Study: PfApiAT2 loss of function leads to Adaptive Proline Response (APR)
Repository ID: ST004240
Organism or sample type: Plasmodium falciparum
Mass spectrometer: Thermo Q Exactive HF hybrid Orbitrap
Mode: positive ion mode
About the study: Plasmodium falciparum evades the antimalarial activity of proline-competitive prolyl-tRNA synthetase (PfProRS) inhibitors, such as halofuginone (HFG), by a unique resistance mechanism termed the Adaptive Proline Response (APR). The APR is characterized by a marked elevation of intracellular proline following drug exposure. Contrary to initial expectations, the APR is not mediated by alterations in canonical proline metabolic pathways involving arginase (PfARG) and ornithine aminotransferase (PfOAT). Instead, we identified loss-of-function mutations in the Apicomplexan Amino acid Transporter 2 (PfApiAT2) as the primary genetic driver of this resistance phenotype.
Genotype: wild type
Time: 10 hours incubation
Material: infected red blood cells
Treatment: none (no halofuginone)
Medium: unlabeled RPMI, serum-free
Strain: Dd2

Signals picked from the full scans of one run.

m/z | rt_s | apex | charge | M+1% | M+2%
74.096 | 329 | 3.1e6 | - | - | -
790.536 | 330 | 2.4e6 | 1 | 44 | -
788.520 | 330 | 5.8e5 | - | - | -
85.169 | 330 | 4.2e5 | - | - | -
793.556 | 330 | 2.5e6 | - | - | -
174.038 | 330 | 1.4e6 | - | - | -
211.105 | 330 | 3.7e5 | - | - | -
284.331 | 331 | 8.6e5 | 1 | 28 | -
325.087 | 331 | 2.9e5 | 1 | 14 | -
85.394 | 331 | 4.9e5 | - | - | -
85.170 | 331 | 6.8e5 | - | - | -
780.551 | 331 | 5.1e5 | 1 | 44 | 30
728.557 | 331 | 3.8e5 | 1 | 45 | -
755.539 | 331 | 3.2e5 | - | - | -
85.281 | 331 | 2.9e5 | - | - | -
84.946 | 331 | 2.9e5 | - | - | -
754.535 | 332 | 7.0e5 | - | - | -
762.505 | 332 | 6.7e5 | 1 | 46 | -
82.279 | 332 | 4.8e5 | - | - | -
153.053 | 332 | 4.7e5 | 1 | 7 | -
752.520 | 332 | 6.5e5 | 1 | 43 | -
98.512 | 332 | 3.1e5 | - | - | -
770.563 | 332 | 1.9e6 | 1 | 42 | 15
141.958 | 333 | 1.9e6 | - | - | -
182.985 | 333 | 1.8e6 | 1 | 5 | 15
118.065 | 333 | 8.1e5 | - | - | -
159.969 | 333 | 7.2e5 | - | - | -
172.956 | 333 | 7.1e5 | - | - | -
131.930 | 333 | 5.7e5 | - | - | -
82.279 | 333 | 5.6e5 | - | - | -
113.964 | 333 | 5.0e5 | - | - | -
284.331 | 333 | 4.5e5 | - | - | -
82.055 | 333 | 3.7e5 | - | - | -
82.726 | 333 | 4.9e5 | - | - | -
702.542 | 333 | 4.1e5 | 1 | 43 | -
756.550 | 334 | 2.9e5 | 1 | 41 | -
82.727 | 334 | 8.8e5 | - | - | -
82.838 | 334 | 3.4e5 | - | - | -
82.503 | 334 | 5.3e5 | - | - | -
603.535 | 334 | 4.6e5 | 1 | 54 | -
136.062 | 334 | 3.9e5 | - | - | -
79.835 | 335 | 5.9e5 | - | - | -
710.474 | 335 | 2.8e5 | 1 | 49 | -
732.552 | 336 | 1.3e6 | 1 | 43 | 11
79.612 | 336 | 5.5e5 | - | - | -
79.947 | 336 | 3.8e5 | - | - | -
736.489 | 336 | 3.2e5 | - | - | -
730.537 | 336 | 1.2e6 | 1 | 46 | -
360.362 | 336 | 6.0e5 | 1 | 25 | -
79.836 | 337 | 1.4e6 | - | - | -
577.519 | 337 | 9.2e5 | 1 | 35 | 11
728.521 | 337 | 5.7e5 | 1 | 45 | -
79.948 | 337 | 5.6e5 | - | - | -
284.331 | 337 | 5.4e5 | - | - | -
79.612 | 337 | 8.9e5 | - | - | -
712.490 | 337 | 5.6e5 | - | - | -
79.724 | 337 | 3.5e5 | - | - | -
704.521 | 338 | 2.1e6 | 1 | 42 | 12
79.388 | 338 | 4.9e5 | - | - | -
575.503 | 338 | 4.7e5 | 1 | 46 | -
182.985 | 338 | 1.5e6 | - | - | -
141.958 | 338 | 1.1e6 | - | - | -
98.512 | 338 | 5.3e5 | - | - | -
137.046 | 339 | 2.7e6 | 1 | 7 | 3
688.490 | 339 | 2.3e6 | 1 | 40 | -
136.062 | 339 | 2.3e6 | 1 | 5 | -
669.179 | 339 | 9.7e5 | - | - | -
702.506 | 339 | 9.2e5 | 1 | 41 | -
384.114 | 339 | 9.1e5 | - | - | -
700.490 | 339 | 6.3e5 | 1 | 38 | -
108.081 | 339 | 6.3e5 | - | - | -
344.227 | 339 | 6.1e5 | - | - | -
338.341 | 339 | 3.8e5 | - | - | -
616.155 | 339 | 3.4e5 | - | - | -
76.722 | 339 | 3.3e5 | - | - | -
361.273 | 339 | 3.2e5 | 1 | 27 | -
164.092 | 339 | 4.5e5 | - | - | -
652.152 | 339 | 3.4e5 | - | - | -
549.488 | 339 | 2.7e5 | 1 | 41 | -
760.583 | 339 | 3.8e5 | - | - | -
686.474 | 340 | 1.4e6 | 1 | 40 | -
182.985 | 340 | 5.2e5 | - | - | -
214.085 | 340 | 4.6e5 | - | - | -
599.319 | 340 | 4.3e5 | 1 | 29 | -
581.308 | 340 | 4.3e5 | 1 | 33 | -
676.489 | 340 | 3.7e5 | 1 | 41 | 27
732.515 | 340 | 3.2e5 | 1 | 44 | -
202.216 | 340 | 1.3e6 | 1 | 14 | -
214.081 | 340 | 3.3e5 | - | - | -
754.535 | 341 | 3.0e5 | 1 | 45 | -
330.300 | 341 | 2.8e5 | - | - | -
662.475 | 341 | 5.6e5 | 1 | 48 | -
337.273 | 341 | 8.6e5 | 1 | 29 | -
669.179 | 341 | 8.4e5 | 1 | 36 | 41
187.218 | 341 | 3.9e5 | - | - | -
619.185 | 341 | 3.6e5 | 1 | 19 | -
652.150 | 341 | 3.5e5 | - | - | -
712.203 | 341 | 2.8e5 | - | - | -
614.180 | 342 | 1.8e6 | - | - | -
760.582 | 342 | 3.8e5 | - | - | -
362.341 | 342 | 3.5e5 | 1 | 30 | -
407.412 | 343 | 1.3e6 | 1 | 34 | 32
758.567 | 343 | 3.6e5 | 1 | 49 | -
328.321 | 343 | 3.1e5 | - | - | -
784.511 | 343 | 8.5e5 | 1 | 55 | -
187.218 | 343 | 5.7e5 | 1 | 18 | -
788.542 | 343 | 2.9e6 | 1 | 48 | 23
786.526 | 343 | 1.8e6 | 1 | 44 | -
721.229 | 343 | 7.0e5 | 1 | 43 | -
571.429 | 343 | 6.2e5 | 2 | 67 | -
583.324 | 344 | 6.4e5 | 1 | 33 | -
130.159 | 344 | 5.0e5 | - | - | -
256.299 | 344 | 3.4e5 | - | - | -
587.366 | 344 | 3.4e5 | 2 | 80 | -
732.553 | 345 | 1.7e6 | 1 | 48 | 12
182.985 | 345 | 8.9e5 | - | - | -
159.969 | 345 | 2.9e5 | - | - | -
368.424 | 345 | 1.4e6 | 1 | 31 | -
348.289 | 345 | 9.9e5 | 1 | 27 | -
141.958 | 345 | 8.7e5 | - | - | -
762.526 | 345 | 7.7e5 | 1 | 35 | -
83.576 | 345 | 6.0e5 | - | - | -
108.081 | 345 | 5.9e5 | - | - | -
760.510 | 345 | 5.7e5 | 1 | 36 | -
730.537 | 345 | 5.5e5 | 1 | 55 | -
83.060 | 345 | 3.2e5 | - | - | -
301.292 | 346 | 9.6e5 | - | - | -
581.308 | 346 | 3.3e5 | - | - | -
146.081 | 346 | 2.9e5 | - | - | -
118.065 | 346 | 8.8e5 | - | - | -
214.101 | 346 | 3.2e5 | - | - | -
350.305 | 347 | 5.5e5 | 1 | 25 | -
513.322 | 347 | 3.7e5 | 2 | 57 | -
270.315 | 347 | 1.5e6 | - | - | -
615.182 | 347 | 9.0e5 | - | - | -
286.310 | 347 | 4.3e5 | 1 | 21 | -
557.413 | 348 | 2.7e5 | 2 | 63 | -
555.292 | 348 | 4.6e5 | - | - | -
83.060 | 348 | 3.7e5 | - | - | -
271.318 | 348 | 3.2e5 | - | - | -
228.268 | 348 | 1.9e6 | 1 | 15 | -
244.263 | 348 | 7.7e5 | 1 | 17 | -
214.085 | 348 | 5.3e5 | - | - | -
316.320 | 349 | 2.0e6 | 1 | 23 | 3
340.393 | 349 | 3.8e5 | 1 | 25 | -
326.378 | 349 | 5.4e5 | 1 | 35 | -
360.374 | 349 | 4.4e5 | - | - | -
674.134 | 349 | 3.7e5 | 1 | 37 | -
182.985 | 350 | 1.5e6 | 1 | 5 | -
141.958 | 350 | 1.3e6 | - | - | -
330.300 | 350 | 6.6e5 | 1 | 20 | -
159.969 | 350 | 5.3e5 | - | - | -
172.956 | 350 | 3.4e5 | - | - | -
684.162 | 350 | 4.8e5 | - | - | -
284.314 | 350 | 4.3e5 | 1 | 20 | -
636.422 | 352 | 8.3e5 | 1 | 33 | 9
330.336 | 352 | 2.5e6 | 1 | 23 | 3
302.305 | 352 | 2.1e6 | 1 | 19 | -
634.407 | 352 | 6.8e5 | 1 | 43 | -
593.442 | 352 | 6.7e5 | 2 | 66 | -
312.362 | 352 | 5.9e5 | 1 | 26 | -
298.346 | 352 | 3.8e5 | 1 | 30 | -
562.482 | 352 | 2.7e5 | - | - | -
124.087 | 352 | 2.0e6 | - | - | -
200.237 | 352 | 1.6e6 | 1 | 15 | -
147.076 | 352 | 1.3e6 | - | - | -
137.046 | 352 | 8.0e5 | - | - | -
272.258 | 352 | 5.2e5 | 1 | 14 | -
182.985 | 353 | 1.3e6 | - | - | -
141.958 | 353 | 1.3e6 | - | - | -
186.211 | 353 | 1.0e6 | - | - | -
159.969 | 353 | 4.9e5 | - | - | -
608.392 | 354 | 1.4e6 | - | - | -
348.289 | 354 | 1.0e6 | 1 | 28 | -
393.209 | 354 | 4.2e5 | 1 | 29 | -
402.393 | 355 | 1.1e6 | 1 | 28 | -
118.065 | 355 | 9.8e5 | - | - | -
388.253 | 355 | 8.7e5 | 1 | 23 | -
697.210 | 355 | 2.1e6 | 1 | 36 | 31
137.046 | 355 | 2.0e6 | - | - | -
230.248 | 355 | 1.6e6 | 1 | 19 | -
711.200 | 355 | 6.9e5 | - | - | -
152.056 | 355 | 5.1e5 | - | - | -
651.144 | 355 | 4.8e5 | 1 | 62 | 29
669.179 | 355 | 4.2e5 | - | - | -
430.389 | 355 | 3.6e5 | - | - | -
435.443 | 355 | 3.5e5 | - | - | -
187.218 | 356 | 9.5e5 | 1 | 19 | -
609.396 | 356 | 4.0e5 | - | - | -
231.170 | 356 | 3.1e5 | - | - | -
112.051 | 356 | 2.7e6 | - | - | -
86.096 | 356 | 4.7e5 | - | - | -
579.426 | 356 | 3.2e5 | 2 | 59 | -
535.335 | 356 | 2.9e5 | 2 | 83 | -
624.386 | 356 | 4.2e5 | 1 | 30 | -
137.046 | 356 | 1.3e6 | - | - | -
621.415 | 356 | 5.8e5 | - | - | -
147.076 | 357 | 1.6e6 | - | - | -
772.582 | 357 | 3.2e5 | 1 | 47 | -
367.237 | 357 | 2.8e5 | - | - | -
774.598 | 357 | 3.0e5 | 1 | 54 | -
442.146 | 358 | 3.7e5 | - | - | -
558.318 | 358 | 6.9e5 | 1 | 39 | -
214.079 | 358 | 3.2e5 | - | - | -
768.550 | 358 | 2.8e5 | 1 | 61 | -
217.154 | 358 | 7.0e5 | 1 | 12 | -
746.568 | 359 | 1.3e6 | 1 | 57 | 15
187.218 | 359 | 6.3e5 | - | - | -
744.553 | 359 | 4.1e5 | 1 | 45 | -
615.956 | 359 | 4.1e5 | 2 | 45 | -
554.287 | 359 | 3.4e5 | 1 | 35 | -
274.274 | 360 | 7.7e5 | 1 | 19 | -
200.201 | 360 | 4.9e5 | - | - | -
130.154 | 360 | 4.7e5 | - | - | -
556.303 | 360 | 4.0e5 | 1 | 24 | -
530.288 | 360 | 1.3e6 | - | - | -
259.282 | 360 | 8.0e5 | - | - | -
615.454 | 360 | 6.1e5 | - | - | -
187.218 | 360 | 5.3e5 | - | - | -
509.160 | 360 | 1.4e6 | 1 | 24 | -
631.392 | 360 | 2.8e5 | 2 | 82 | -
267.078 | 361 | 4.3e5 | - | - | -
303.141 | 361 | 1.6e6 | - | - | -
256.299 | 361 | 6.4e5 | - | - | -
531.291 | 361 | 4.5e5 | 1 | 19 | -
182.985 | 361 | 1.3e6 | 1 | 7 | -
141.958 | 361 | 1.3e6 | - | - | -
697.210 | 361 | 1.0e6 | 1 | 41 | 31
187.218 | 361 | 5.5e5 | - | - | -
353.222 | 361 | 4.6e5 | 1 | 24 | -
104.107 | 361 | 3.9e5 | - | - | -
218.190 | 361 | 3.6e5 | - | - | -
338.341 | 361 | 3.4e5 | - | - | -
131.930 | 361 | 3.2e5 | - | - | -
182.190 | 361 | 2.8e5 | - | - | -
159.969 | 361 | 5.7e5 | - | - | -
172.956 | 361 | 5.6e5 | - | - | -
98.512 | 361 | 3.9e5 | - | - | -
295.287 | 362 | 3.1e5 | - | - | -
163.133 | 363 | 1.8e6 | - | - | -
298.310 | 363 | 1.1e6 | - | - | -
102.128 | 363 | 1.1e6 | - | - | -
190.992 | 363 | 7.2e5 | - | - | -
508.303 | 363 | 4.7e5 | - | - | -
131.156 | 363 | 4.4e5 | - | - | -
107.070 | 363 | 4.4e5 | - | - | -
249.185 | 363 | 3.6e5 | - | - | -
218.211 | 363 | 3.4e5 | - | - | -
565.353 | 363 | 3.0e5 | - | - | -
231.143 | 363 | 3.0e5 | - | - | -
137.046 | 363 | 3.2e5 | - | - | -
230.140 | 364 | 2.6e6 | - | - | -
187.218 | 364 | 5.5e5 | - | - | -
471.183 | 364 | 5.0e5 | 1 | 19 | -
601.439 | 364 | 4.2e5 | 2 | 76 | -
328.321 | 364 | 3.2e5 | - | - | -
580.360 | 364 | 3.1e5 | - | - | -
131.165 | 364 | 2.9e5 | - | - | -
186.213 | 364 | 1.1e6 | - | - | -
83.060 | 365 | 8.3e5 | - | - | -
187.218 | 366 | 3.9e5 | - | - | -
203.139 | 366 | 1.7e6 | - | - | -
104.107 | 366 | 7.2e5 | - | - | -
697.210 | 366 | 8.2e5 | - | - | -
637.467 | 366 | 4.6e5 | 1 | 33 | -
152.057 | 366 | 4.5e5 | - | - | -
250.079 | 367 | 2.0e6 | - | - | -
477.170 | 367 | 8.4e5 | - | - | -
456.192 | 367 | 1.1e6 | - | - | -
118.065 | 367 | 9.4e5 | - | - | -
182.985 | 367 | 1.6e6 | - | - | -
141.958 | 367 | 1.4e6 | - | - | -
159.969 | 367 | 5.8e5 | - | - | -
172.956 | 367 | 4.6e5 | - | - | -
131.930 | 367 | 3.9e5 | - | - | -
637.969 | 367 | 3.8e5 | - | - | -
103.956 | 368 | 6.2e5 | - | - | -
287.146 | 368 | 3.4e6 | 1 | 12 | -
121.966 | 368 | 8.1e5 | - | - | -
124.087 | 369 | 2.0e6 | - | - | -
103.956 | 369 | 8.9e5 | - | - | -
105.954 | 369 | 4.8e5 | - | - | -
187.144 | 369 | 3.5e5 | - | - | -
300.289 | 369 | 8.6e5 | 1 | 21 | -
353.936 | 369 | 4.0e5 | - | - | -
123.964 | 369 | 3.5e5 | - | - | -
437.235 | 369 | 3.3e5 | - | - | -
187.218 | 370 | 3.9e5 | - | - | -
137.046 | 370 | 1.7e6 | 1 | 5 | -
697.210 | 370 | 9.7e5 | 1 | 46 | 29
711.200 | 370 | 3.9e5 | 1 | 42 | -
187.218 | 370 | 3.6e5 | - | - | -
432.280 | 371 | 7.5e5 | 1 | 20 | -
623.452 | 371 | 3.1e5 | 2 | 57 | -
369.383 | 372 | 7.7e5 | 1 | 26 | -
466.329 | 373 | 3.5e5 | 1 | 25 | -
530.324 | 373 | 3.8e5 | - | - | -
137.046 | 373 | 1.0e6 | - | - | -
338.341 | 373 | 5.8e5 | 1 | 20 | -
120.102 | 373 | 3.4e5 | - | - | -
147.076 | 373 | 2.4e6 | 1 | 6 | -
172.956 | 373 | 2.2e6 | - | - | -
104.107 | 373 | 1.9e6 | 1 | 5 | -
131.930 | 373 | 1.8e6 | - | - | -
159.969 | 373 | 1.4e6 | - | - | -
98.512 | 373 | 7.7e5 | - | - | -
174.953 | 373 | 7.1e5 | - | - | -
113.964 | 373 | 7.0e5 | - | - | -
228.196 | 373 | 6.5e5 | - | - | -
223.988 | 373 | 6.5e5 | - | - | -
110.020 | 373 | 5.5e5 | - | - | -
118.086 | 373 | 5.4e5 | - | - | -
133.927 | 373 | 5.1e5 | - | - | -
149.940 | 373 | 5.0e5 | - | - | -
200.972 | 373 | 3.7e5 | - | - | -
174.957 | 373 | 3.4e5 | - | - | -
328.891 | 373 | 3.3e5 | - | - | -
86.097 | 373 | 3.3e5 | - | - | -
213.983 | 373 | 3.1e5 | - | - | -
127.073 | 373 | 2.9e5 | - | - | -
123.081 | 373 | 2.8e5 | - | - | -
138.995 | 373 | 2.8e5 | - | - | -
218.211 | 374 | 2.8e5 | - | - | -
528.308 | 374 | 4.7e5 | 1 | 31 | -
659.481 | 374 | 4.2e5 | 2 | 88 | -
579.361 | 374 | 3.1e5 | 2 | 55 | -
502.292 | 376 | 8.2e5 | 1 | 33 | -
102.128 | 376 | 1.6e6 | - | - | -
272.258 | 376 | 4.4e5 | 1 | 17 | -
480.308 | 377 | 7.4e5 | 1 | 27 | -
186.213 | 377 | 8.0e5 | - | - | -
438.297 | 377 | 3.3e5 | - | - | -
124.087 | 377 | 2.0e6 | - | - | -
140.143 | 377 | 5.9e5 | 1 | 15 | -
144.982 | 377 | 2.9e6 | - | - | -
146.980 | 377 | 1.3e6 | - | - | -
131.162 | 378 | 1.0e6 | - | - | -
300.325 | 378 | 3.4e5 | - | - | -
190.159 | 379 | 3.9e5 | 1 | 16 | -
103.956 | 379 | 2.9e5 | - | - | -
118.065 | 380 | 8.8e5 | - | - | -
482.324 | 380 | 7.8e5 | 1 | 25 | 6
144.138 | 380 | 3.6e5 | 1 | 10 | -
187.218 | 380 | 3.3e5 | - | - | -
124.087 | 380 | 2.4e6 | - | - | -
102.128 | 380 | 1.8e6 | - | - | -
186.218 | 380 | 1.6e6 | - | - | -
186.213 | 380 | 6.6e5 | - | - | -
101.071 | 380 | 7.3e5 | - | - | -
108.081 | 380 | 6.5e5 | - | - | -
681.493 | 381 | 2.9e5 | 2 | 85 | -
214.085 | 382 | 4.9e5 | - | - | -
524.298 | 382 | 3.8e5 | 1 | 25 | -
137.046 | 382 | 7.8e5 | - | - | -
124.087 | 382 | 2.7e6 | - | - | -
108.081 | 383 | 1.0e6 | - | - | -
131.163 | 383 | 7.5e5 | - | - | -
102.128 | 383 | 2.5e6 | - | - | -
104.107 | 383 | 2.4e6 | - | - | -
83.060 | 383 | 1.8e6 | 1 | 5 | -
147.076 | 383 | 1.6e6 | - | - | -
101.071 | 383 | 1.1e6 | - | - | -
263.087 | 383 | 1.0e6 | 1 | 6 | -
134.045 | 383 | 8.9e5 | - | - | -
186.215 | 383 | 7.1e5 | - | - | -
184.073 | 383 | 7.0e5 | - | - | -
112.051 | 383 | 6.3e5 | - | - | -
80.948 | 383 | 5.5e5 | - | - | -
252.195 | 383 | 5.4e5 | 1 | 16 | -
187.218 | 383 | 3.8e5 | - | - | -
285.069 | 383 | 3.4e5 | - | - | -
175.071 | 383 | 2.8e5 | - | - | -
111.092 | 383 | 2.8e5 | - | - | -
120.102 | 383 | 2.8e5 | - | - | -
119.104 | 383 | 2.8e5 | - | - | -
144.982 | 384 | 2.8e6 | - | - | -
454.292 | 384 | 1.6e6 | 1 | 19 | -
165.113 | 384 | 1.4e6 | - | - | -
146.980 | 384 | 1.3e6 | - | - | -
526.314 | 384 | 5.1e5 | 1 | 31 | -
790.594 | 384 | 3.0e5 | 1 | 39 | -
282.206 | 385 | 5.1e5 | 1 | 19 | -
214.079 | 385 | 3.2e5 | - | - | -
144.982 | 385 | 2.4e6 | - | - | -
476.306 | 385 | 6.1e5 | - | - | -
183.024 | 386 | 2.9e5 | - | - | -
248.201 | 386 | 4.6e5 | 1 | 19 | -
118.065 | 387 | 8.8e5 | - | - | -
104.107 | 387 | 7.2e5 | - | - | -
80.948 | 387 | 3.7e5 | - | - | -
187.218 | 388 | 3.0e5 | - | - | -
146.154 | 388 | 9.1e5 | - | - | -
407.412 | 388 | 7.9e5 | - | - | -
186.213 | 388 | 6.7e5 | - | - | -
369.084 | 388 | 6.6e5 | - | - | -
146.165 | 388 | 6.5e5 | 1 | 6 | -
125.107 | 388 | 4.5e5 | 1 | 8 | -
247.166 | 388 | 3.3e5 | - | - | -
83.060 | 388 | 1.4e6 | - | - | -
158.154 | 388 | 4.7e5 | - | - | -
